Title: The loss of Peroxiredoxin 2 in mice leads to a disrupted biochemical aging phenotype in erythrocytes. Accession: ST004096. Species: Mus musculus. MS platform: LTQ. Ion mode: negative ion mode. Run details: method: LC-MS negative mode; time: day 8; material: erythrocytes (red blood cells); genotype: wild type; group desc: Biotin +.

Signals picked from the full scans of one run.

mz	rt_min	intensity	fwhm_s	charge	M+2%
525.9	3.46	1.0e3	2	-	-
353.2	3.46	9.5e2	5	-	-
431.5	3.47	1.5e3	5	-	-
154.2	3.48	1.9e3	8	-	-
456.4	3.48	1.7e3	4	-	-
266.8	3.48	1.4e3	8	-	-
329.6	3.48	1.3e3	6	-	-
268.0	3.48	1.2e3	3	-	-
272.7	3.48	1.2e3	4	-	-
164.1	3.49	1.1e4	2	-	-
206.3	3.49	1.4e3	4	-	-
463.9	3.49	1.2e3	6	-	-
149.1	3.50	1.3e4	2	-	-
260.9	3.50	1.6e3	3	-	-
300.5	3.50	9.6e2	7	-	-
462.5	3.51	1.1e3	7	-	-
350.5	3.51	1.8e3	10	-	-
540.3	3.51	1.3e3	5	-	-
445.5	3.51	9.7e2	1	-	-
480.6	3.52	1.3e3	5	-	-
315.3	3.52	1.1e3	11	-	-
395.8	3.52	1.0e3	7	-	-
144.3	3.53	7.2e3	4	-	-
413.5	3.53	1.0e3	2	-	-
660.3	3.53	9.6e2	2	-	-
313.2	3.54	2.7e3	5	-	-
194.2	3.54	1.9e3	7	-	-
492.0	3.54	1.5e3	3	1	-
311.3	3.54	1.5e3	18	-	-
432.7	3.54	1.3e3	3	-	-
376.5	3.54	1.2e3	3	-	-
308.6	3.55	1.0e3	3	-	-
170.2	3.55	2.1e3	5	-	-
273.0	3.55	1.2e3	5	-	-
237.0	3.55	9.8e2	6	-	-
367.7	3.55	9.6e2	3	-	-
441.4	3.56	2.2e3	3	1	-
280.3	3.56	1.3e3	6	-	-
202.2	3.57	2.5e3	3	-	-
518.2	3.57	1.5e3	6	-	-
444.5	3.57	1.0e3	2	-	-
434.2	3.58	1.6e3	7	-	-
396.7	3.58	1.1e3	14	-	-
373.5	3.58	1.1e3	7	-	-
344.9	3.58	1.1e3	2	-	-
427.1	3.58	9.6e2	4	-	-
384.5	3.58	1.3e3	5	-	-
365.3	3.58	1.2e3	6	-	-
502.3	3.58	9.7e2	5	-	-
222.2	3.59	1.4e3	6	-	-
372.3	3.59	1.1e3	5	-	-
302.4	3.59	1.1e3	4	-	-
258.6	3.60	1.5e3	3	-	-
428.6	3.60	1.2e3	6	-	-
314.6	3.60	1.1e3	2	-	-
479.9	3.61	1.2e3	4	-	-
268.1	3.61	1.2e3	10	-	-
616.2	3.61	1.1e3	3	-	-
572.3	3.61	9.9e2	5	-	-
435.7	3.61	9.5e2	6	-	-
455.9	3.61	1.2e3	7	-	-
492.2	3.61	9.6e2	5	-	-
469.1	3.62	5.6e3	2	1	-
513.0	3.62	2.2e3	2	-	-
267.0	3.63	1.9e3	8	-	-
462.5	3.63	1.5e3	7	-	-
418.8	3.63	1.3e3	4	-	-
303.1	3.63	9.5e2	2	-	-
303.6	3.64	1.8e3	4	-	-
266.6	3.64	1.4e3	3	-	-
513.9	3.64	1.2e3	5	1	-
561.9	3.64	1.1e3	4	-	-
464.6	3.64	1.1e3	5	-	-
351.7	3.64	9.7e2	2	-	-
611.3	3.64	1.2e3	2	-	-
464.1	3.64	1.1e3	4	-	-
465.3	3.64	1.0e3	4	-	-
328.0	3.64	1.0e3	5	-	-
221.1	3.65	4.8e3	2	-	-
272.3	3.65	1.3e3	12	-	-
286.3	3.65	1.3e3	5	-	-
374.8	3.65	1.2e3	10	-	-
377.9	3.65	1.0e3	4	-	-
329.6	3.66	1.3e3	16	-	-
278.4	3.66	1.2e3	5	-	-
395.0	3.66	9.6e2	11	-	-
417.5	3.67	1.6e3	10	-	-
332.7	3.67	1.3e3	6	-	-
398.6	3.67	1.0e3	9	-	-
496.9	3.67	9.7e2	4	-	-
194.4	3.68	1.9e3	4	-	-
272.7	3.68	1.8e3	9	-	-
326.5	3.68	1.4e3	5	-	-
293.2	3.68	9.8e2	5	-	-
325.2	3.68	2.2e3	3	-	-
433.2	3.68	1.2e3	4	-	-
344.4	3.68	1.1e3	2	-	-
456.7	3.68	1.0e3	8	-	-
365.0	3.69	1.3e3	5	-	-
524.6	3.69	1.2e3	4	-	-
